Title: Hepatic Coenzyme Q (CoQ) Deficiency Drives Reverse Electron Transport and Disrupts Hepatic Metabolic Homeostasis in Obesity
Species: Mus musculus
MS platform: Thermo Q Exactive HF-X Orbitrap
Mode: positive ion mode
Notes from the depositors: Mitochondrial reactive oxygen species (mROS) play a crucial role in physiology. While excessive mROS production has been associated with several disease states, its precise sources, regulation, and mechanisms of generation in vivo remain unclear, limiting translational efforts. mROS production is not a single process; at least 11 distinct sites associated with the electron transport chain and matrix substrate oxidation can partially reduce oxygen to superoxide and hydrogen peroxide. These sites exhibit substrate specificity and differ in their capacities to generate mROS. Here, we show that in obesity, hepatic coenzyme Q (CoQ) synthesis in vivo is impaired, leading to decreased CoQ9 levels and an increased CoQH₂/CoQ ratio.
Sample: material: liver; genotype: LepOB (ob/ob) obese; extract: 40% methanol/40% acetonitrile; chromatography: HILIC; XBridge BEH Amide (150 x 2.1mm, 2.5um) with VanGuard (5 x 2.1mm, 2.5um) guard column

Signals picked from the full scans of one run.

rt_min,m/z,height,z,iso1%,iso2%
0.24,159.149,2.8e4,-,-,-
0.31,115.123,2.9e4,-,-,-
0.31,144.951,1.5e4,-,-,-
0.31,145.015,1.4e4,-,-,-
0.33,402.921,2.3e4,-,-,-
0.35,304.937,1.4e4,-,-,-
0.38,265.887,3.7e4,-,-,-
0.45,273.991,1.4e4,-,-,-
0.59,140.032,2.6e4,-,-,-
0.66,139.971,2.6e4,-,-,-
0.73,241.156,1.4e4,-,-,-
0.87,282.014,1.6e4,-,-,-
0.93,226.988,1.3e4,-,-,-
0.96,140.032,2.5e4,-,-,-
0.96,145.014,1.8e4,-,-,-
1.10,516.427,1.2e5,-,-,-
1.10,687.497,9.7e4,1,47,-
1.10,680.525,8.4e4,-,-,-
1.10,488.395,7.6e4,-,-,-
1.10,488.434,5.8e4,-,-,-
1.10,544.458,5.4e4,-,-,-
1.10,699.568,4.8e4,1,63,-
1.10,675.568,3.3e4,-,-,-
1.12,430.382,1.6e5,1,37,-
1.12,689.513,1.4e5,1,53,-
1.12,637.481,1.3e5,1,34,-
1.12,433.285,1.2e5,-,-,-
1.12,661.481,1.0e5,1,48,-
1.12,591.499,8.4e4,-,-,-
1.12,91.055,7.0e4,-,-,-
1.12,573.488,6.8e4,-,-,-
1.12,685.437,6.8e4,-,-,-
1.12,285.222,6.5e4,-,-,-
1.12,668.547,6.1e4,-,-,-
1.12,652.552,5.9e4,-,-,-
1.12,580.495,5.9e4,-,-,-
1.12,642.531,5.7e4,-,-,-
1.12,611.466,5.5e4,-,-,-
1.12,679.471,5.4e4,-,-,-
1.12,547.472,5.4e4,-,-,-
1.12,934.736,4.9e4,-,-,-
1.12,629.455,4.6e4,-,-,-
1.12,962.765,3.9e4,-,-,-
1.12,649.552,3.6e4,-,-,-
1.12,119.086,3.1e4,-,-,-
1.12,710.573,3.0e4,-,-,-
1.12,978.760,2.9e4,-,-,-
1.14,269.227,1.7e5,-,-,-
1.14,792.576,1.6e5,-,-,-
1.14,587.465,1.2e5,1,47,-
1.14,603.536,1.2e5,-,-,-
1.14,631.471,1.0e5,-,-,-
1.14,665.514,1.0e5,1,49,-
1.14,549.488,1.0e5,-,-,-
1.14,601.520,8.3e4,-,-,-
1.14,369.352,8.2e4,-,-,-
1.14,263.237,6.7e4,-,-,-
1.14,657.486,6.4e4,1,67,-
1.14,593.515,6.1e4,-,-,-
1.14,118.066,5.8e4,-,-,-
1.14,936.750,5.0e4,-,-,-
1.14,667.530,4.9e4,-,-,-
1.14,95.086,4.1e4,-,-,-
1.14,700.628,3.9e4,-,-,-
1.14,712.589,3.8e4,-,-,-
1.14,316.002,3.7e4,-,-,-
1.14,952.747,3.6e4,-,-,-
1.14,655.471,3.3e4,-,-,-
1.14,265.116,3.2e4,-,-,-
1.14,918.740,2.6e4,-,-,-
1.16,120.081,1.7e5,-,-,-
1.16,618.516,1.5e5,-,-,-
1.16,664.589,5.8e4,-,-,-
1.16,677.584,4.7e4,-,-,-
1.16,131.086,3.9e4,-,-,-
1.18,659.504,4.9e4,-,-,-
1.23,792.591,1.3e5,-,-,-
1.23,752.523,1.3e5,-,-,-
1.23,864.622,1.2e5,1,57,-
1.25,772.551,1.7e5,-,-,-
1.25,222.068,1.4e5,-,-,-
1.25,852.612,1.3e5,-,-,-
1.25,814.559,1.1e5,1,69,-
1.25,345.043,9.1e4,-,-,-
1.25,748.529,8.1e4,-,-,-
1.25,115.054,6.8e4,-,-,-
1.25,342.051,6.7e4,-,-,-
1.25,128.062,6.5e4,-,-,-
1.25,89.039,6.5e4,-,-,-
1.25,237.193,5.8e4,-,-,-
1.27,165.010,1.4e5,-,-,-
1.27,165.047,1.3e5,-,-,-
1.27,818.590,1.0e5,-,-,-
1.27,252.079,1.0e5,-,-,-
1.27,344.049,9.6e4,-,-,-
1.27,237.965,8.7e4,-,-,-
1.27,462.226,7.2e4,-,-,-
1.29,854.627,1.6e5,-,-,-
1.29,238.302,1.6e5,-,-,-
1.29,237.899,1.5e5,-,-,-
1.29,824.617,1.4e5,-,-,-
1.29,828.611,1.3e5,-,-,-
1.29,206.073,1.2e5,-,-,-
1.29,165.028,1.1e5,-,-,-
1.29,848.617,1.1e5,-,-,-
1.29,141.010,7.4e4,-,-,-
1.29,167.007,4.7e4,-,-,-
1.31,746.607,9.1e4,-,-,-
1.31,750.545,5.8e4,-,-,-
1.33,477.191,7.2e4,-,-,-
1.33,87.081,4.6e4,-,-,-
1.35,393.210,1.6e5,-,-,-
1.35,420.971,1.6e5,-,-,-
1.35,255.098,1.4e5,-,-,-
1.35,316.002,1.3e5,-,-,-
1.35,299.971,1.2e5,-,-,-
1.35,154.005,1.0e5,-,-,-
1.35,411.770,1.0e5,-,-,-
1.35,139.018,1.0e5,-,-,-
1.35,496.958,7.5e4,-,-,-
1.35,418.199,6.8e4,-,-,-
1.35,257.179,6.1e4,-,-,-
1.35,322.990,5.9e4,-,-,-
1.35,476.307,5.6e4,-,-,-
1.35,125.025,5.3e4,-,-,-
1.35,371.228,4.9e4,-,-,-
1.37,398.762,1.6e5,2,39,-
1.37,844.654,1.3e5,-,-,-
1.37,140.997,1.2e5,-,-,-
1.37,842.639,1.0e5,-,-,-
1.37,282.014,9.1e4,-,-,-
1.37,437.236,8.7e4,-,-,-
1.37,389.258,7.8e4,-,-,-
1.37,813.685,7.8e4,-,-,-
1.37,241.050,7.6e4,-,-,-
1.37,102.969,7.2e4,-,-,-
1.37,126.022,7.0e4,-,-,-
1.37,241.153,6.6e4,-,-,-
1.37,356.979,5.3e4,-,-,-
1.37,181.974,5.3e4,-,-,-
1.37,184.972,5.2e4,-,-,-
1.37,328.205,5.1e4,-,-,-
1.37,885.548,4.8e4,-,-,-
1.37,892.654,4.7e4,-,-,-
1.37,870.669,4.6e4,-,-,-
1.37,162.005,3.9e4,-,-,-
1.39,506.109,1.5e5,-,-,-
1.39,522.123,1.2e5,-,-,-
1.39,116.986,8.6e4,-,-,-
1.39,172.944,8.6e4,-,-,-
1.39,866.638,6.4e4,-,-,-
1.39,523.098,6.4e4,-,-,-
1.39,204.016,6.3e4,-,-,-
1.39,74.061,6.2e4,-,-,-
1.39,194.118,5.5e4,-,-,-
1.39,837.548,5.1e4,-,-,-
1.39,763.510,4.6e4,-,-,-
1.39,718.538,4.2e4,-,-,-
1.39,322.052,3.8e4,-,-,-
1.39,455.981,3.5e4,-,-,-
1.41,906.599,1.4e5,-,-,-
1.41,505.134,1.4e5,-,-,-
1.41,840.623,9.0e4,1,76,-
1.41,887.565,7.6e4,-,-,-
1.41,243.093,7.0e4,-,-,-
1.41,584.525,6.3e4,-,-,-
1.41,539.112,5.6e4,-,-,-
1.41,883.558,5.0e4,-,-,-
1.41,226.100,4.6e4,-,-,-
1.41,541.110,3.4e4,-,-,-
1.43,221.170,1.5e5,-,-,-
1.43,774.600,1.1e5,-,-,-
1.43,868.655,8.0e4,-,-,-
1.43,808.513,8.0e4,-,-,-
1.43,263.985,6.8e4,-,-,-
1.43,223.052,6.6e4,-,-,-
1.43,179.995,6.1e4,-,-,-
1.43,824.557,6.1e4,-,-,-
1.43,140.032,5.7e4,-,-,-
1.43,826.596,3.9e4,-,-,-
1.43,209.073,3.5e4,-,-,-
1.46,142.035,1.4e5,-,-,-
1.46,184.046,1.1e5,-,-,-
1.46,412.778,1.0e5,-,-,-
1.46,248.063,1.0e5,-,-,-
1.46,221.053,8.8e4,-,-,-
1.46,531.311,8.6e4,-,-,-
1.46,845.657,8.5e4,-,-,-
1.46,615.497,6.8e4,-,-,-
1.46,714.507,6.3e4,-,-,-
1.46,139.988,6.2e4,-,-,-
1.46,175.985,5.5e4,-,-,-
1.46,796.526,5.4e4,-,-,-
1.46,521.128,5.0e4,-,-,-
1.46,362.929,4.8e4,-,-,-
1.46,525.096,4.8e4,-,-,-
1.46,577.519,4.7e4,-,-,-
1.46,205.042,4.3e4,-,-,-
1.46,133.960,4.0e4,-,-,-
1.46,502.974,3.0e4,-,-,-
1.48,480.278,9.6e4,-,-,-
1.48,508.107,8.7e4,-,-,-
1.48,554.246,6.3e4,-,-,-
1.48,219.018,4.7e4,-,-,-
1.48,744.591,2.8e4,-,-,-
1.49,185.022,1.5e5,-,-,-
1.49,331.027,9.0e4,-,-,-
1.49,462.267,6.6e4,-,-,-
1.49,378.960,6.4e4,-,-,-
1.49,869.657,6.3e4,-,-,-
1.49,244.932,5.2e4,-,-,-
1.49,140.999,5.1e4,-,-,-
1.49,659.544,5.0e4,-,-,-
1.49,280.926,3.9e4,-,-,-
1.49,105.996,2.5e4,-,-,-
1.52,297.202,7.5e4,-,-,-
1.52,177.047,5.3e4,-,-,-
1.52,267.885,5.2e4,-,-,-
1.52,684.557,4.2e4,-,-,-
1.52,803.540,4.0e4,-,-,-
1.52,176.983,3.8e4,-,-,-
1.52,286.943,2.9e4,-,-,-
1.54,345.025,4.5e4,-,-,-
1.54,426.988,3.4e4,-,-,-
1.54,507.113,3.2e4,-,-,-
1.54,818.568,3.1e4,-,-,-
1.54,750.543,3.1e4,-,-,-
1.56,326.057,1.5e5,-,-,-
1.56,414.990,3.7e4,-,-,-
1.56,145.979,3.5e4,-,-,-
1.56,431.978,3.3e4,-,-,-
1.56,344.058,3.3e4,-,-,-
1.58,131.086,2.7e4,-,-,-
1.60,415.965,3.3e4,-,-,-
1.60,424.778,2.5e4,-,-,-
1.63,265.887,6.0e4,-,-,-
1.63,90.526,6.0e4,-,-,-
1.65,343.027,5.3e4,-,-,-
1.65,417.963,3.0e4,-,-,-
1.65,356.818,2.9e4,-,-,-
1.65,222.055,2.5e4,-,-,-
1.67,700.627,6.2e4,-,-,-
1.67,164.007,3.5e4,-,-,-
1.67,250.941,2.7e4,-,-,-
1.67,189.052,2.6e4,-,-,-
1.67,118.087,2.4e4,-,-,-
1.67,273.167,2.3e4,-,-,-
1.72,179.035,1.2e5,-,-,-
1.72,322.847,2.9e4,-,-,-
1.72,403.233,2.0e4,-,-,-
1.72,893.657,1.7e4,-,-,-
1.74,195.057,1.3e5,-,-,-
1.74,358.368,1.0e5,-,-,-
1.74,188.007,9.9e4,-,-,-
1.74,252.940,2.5e4,-,-,-
1.74,392.288,2.2e4,-,-,-
1.74,267.968,2.1e4,-,-,-
1.74,846.664,2.0e4,-,-,-
1.74,192.888,1.9e4,-,-,-
1.74,825.560,1.8e4,-,-,-
1.74,236.916,1.7e4,-,-,-
1.76,197.054,4.0e4,-,-,-
1.76,167.154,2.3e4,-,-,-
1.76,91.055,2.3e4,-,-,-
1.76,102.034,2.0e4,-,-,-
1.76,224.065,1.9e4,-,-,-
1.78,123.965,1.3e5,-,-,-
1.78,254.071,1.0e5,-,-,-
1.78,371.316,9.0e4,-,-,-
1.78,204.940,6.0e4,-,-,-
1.78,256.070,4.8e4,-,-,-
1.78,122.097,2.8e4,-,-,-
1.78,163.075,2.7e4,-,-,-
1.78,212.897,2.6e4,-,-,-
1.78,158.154,2.4e4,-,-,-
1.78,171.138,2.2e4,-,-,-
1.81,99.532,4.2e4,-,-,-
1.83,142.123,3.3e4,-,-,-
1.85,689.560,1.7e5,-,-,-
1.85,298.097,1.6e5,-,-,-
1.85,300.290,1.5e5,-,-,-
1.85,386.290,1.4e5,-,-,-
1.85,517.331,1.4e5,-,-,-
1.85,314.232,1.4e5,-,-,-
1.85,625.519,1.3e5,-,-,-
1.85,854.626,1.3e5,-,-,-
1.85,706.539,1.2e5,-,-,-
1.85,860.617,1.2e5,1,34,-
1.85,854.570,1.2e5,-,-,-
1.85,701.560,1.1e5,-,-,-
1.85,794.605,1.1e5,1,64,-
1.85,824.617,1.0e5,-,-,-
1.85,104.107,9.4e4,-,-,-
1.85,802.537,8.9e4,-,-,-
1.85,826.632,8.8e4,-,-,-
1.85,762.507,8.2e4,-,-,-
1.85,125.000,6.8e4,-,-,-
1.85,714.507,6.7e4,-,-,-
1.85,724.528,5.1e4,-,-,-
1.85,792.589,5.1e4,-,-,-
1.85,819.573,4.9e4,-,-,-
1.85,858.601,4.6e4,-,-,-
1.85,890.580,3.4e4,-,-,-
1.87,799.669,1.6e5,1,36,-
1.87,243.243,1.5e5,-,-,-
1.87,237.106,1.5e5,-,-,-
1.87,718.539,1.0e5,1,36,-
1.87,599.504,9.1e4,-,-,-
1.87,514.284,8.7e4,-,-,-
1.87,412.778,6.3e4,-,-,-
1.87,885.548,5.4e4,-,-,-
1.87,179.064,3.3e4,-,-,-
1.89,305.132,1.4e5,-,-,-
1.89,844.654,1.2e5,-,-,-
1.89,818.639,9.8e4,-,-,-
1.89,256.965,9.3e4,-,-,-
1.89,725.557,4.6e4,-,-,-
1.89,909.547,4.5e4,-,-,-
1.89,720.590,3.2e4,-,-,-
1.89,126.022,2.9e4,-,-,-
1.89,773.653,2.8e4,-,-,-
1.91,816.622,1.0e5,1,63,-
1.91,131.962,9.6e4,-,-,-
1.91,158.997,8.8e4,-,-,-
1.91,842.639,8.5e4,1,56,-
1.91,400.116,7.8e4,-,-,-
1.91,864.622,6.1e4,-,-,-
1.91,214.954,4.1e4,-,-,-
1.91,870.670,3.8e4,-,-,-
1.91,402.113,2.9e4,-,-,-
1.91,140.999,2.9e4,-,-,-
1.93,297.991,1.4e5,-,-,-
1.93,840.622,5.4e4,-,-,-
1.93,274.975,4.8e4,-,-,-
1.93,621.304,4.4e4,-,-,-
1.93,316.002,3.1e4,-,-,-
1.93,846.669,2.6e4,-,-,-
1.93,213.160,2.1e4,-,-,-
1.95,560.263,1.0e5,-,-,-
1.95,422.195,1.6e4,-,-,-
1.98,583.324,1.4e5,-,-,-
1.98,601.335,1.1e5,-,-,-
1.98,218.034,1.1e5,-,-,-
1.98,168.113,4.9e4,-,-,-
1.98,359.125,2.4e4,-,-,-
2.00,130.159,1.4e5,-,-,-
2.00,262.192,2.0e4,-,-,-
2.00,231.084,1.5e4,-,-,-
2.02,229.228,1.5e5,-,-,-
2.02,176.023,5.1e4,-,-,-
2.02,341.228,2.7e4,-,-,-
2.02,213.970,1.9e4,-,-,-
2.02,177.981,1.9e4,-,-,-
2.02,260.081,1.4e4,-,-,-
2.04,154.050,5.1e4,-,-,-
2.07,297.202,6.6e4,-,-,-
2.07,185.959,6.4e4,-,-,-
2.07,420.971,5.4e4,-,-,-
2.07,253.176,3.6e4,-,-,-
2.07,286.201,3.4e4,-,-,-
2.07,378.960,3.3e4,-,-,-
2.07,167.154,2.7e4,-,-,-
2.07,140.032,2.4e4,-,-,-
2.07,147.978,1.5e4,-,-,-
2.09,284.207,6.0e4,-,-,-
2.09,278.956,1.9e4,-,-,-
2.09,196.155,1.6e4,-,-,-
2.09,402.921,1.4e4,-,-,-
2.09,321.952,1.4e4,-,-,-
2.12,268.998,1.1e5,-,-,-
2.12,240.181,7.7e4,-,-,-
2.12,332.243,4.8e4,-,-,-
2.12,320.918,3.3e4,-,-,-
2.12,326.935,2.6e4,-,-,-
2.12,187.957,2.6e4,-,-,-
2.12,278.908,2.5e4,-,-,-
2.12,279.942,1.5e4,-,-,-
2.14,344.985,1.5e5,1,10,-
2.14,204.940,1.1e5,-,-,-
2.14,177.007,9.6e4,-,-,-
2.14,162.929,5.7e4,-,-,-
2.14,212.897,5.0e4,-,-,-
2.14,362.929,3.4e4,-,-,-
2.14,156.979,2.4e4,-,-,-
2.14,274.910,2.4e4,-,-,-
2.14,222.114,2.3e4,-,-,-
2.14,182.026,2.3e4,-,-,-
2.14,104.959,1.8e4,-,-,-
2.14,266.975,1.8e4,-,-,-
2.14,449.337,1.7e4,-,-,-
2.14,350.896,1.7e4,-,-,-
2.14,137.984,1.6e4,-,-,-
2.14,144.950,1.6e4,-,-,-
2.14,267.885,1.5e4,-,-,-
2.16,138.968,1.5e5,-,-,-
2.16,244.932,7.8e4,-,-,-
2.16,296.957,6.1e4,-,-,-
2.16,274.201,5.0e4,-,-,-
2.16,179.995,4.4e4,-,-,-
2.16,96.958,4.2e4,-,-,-
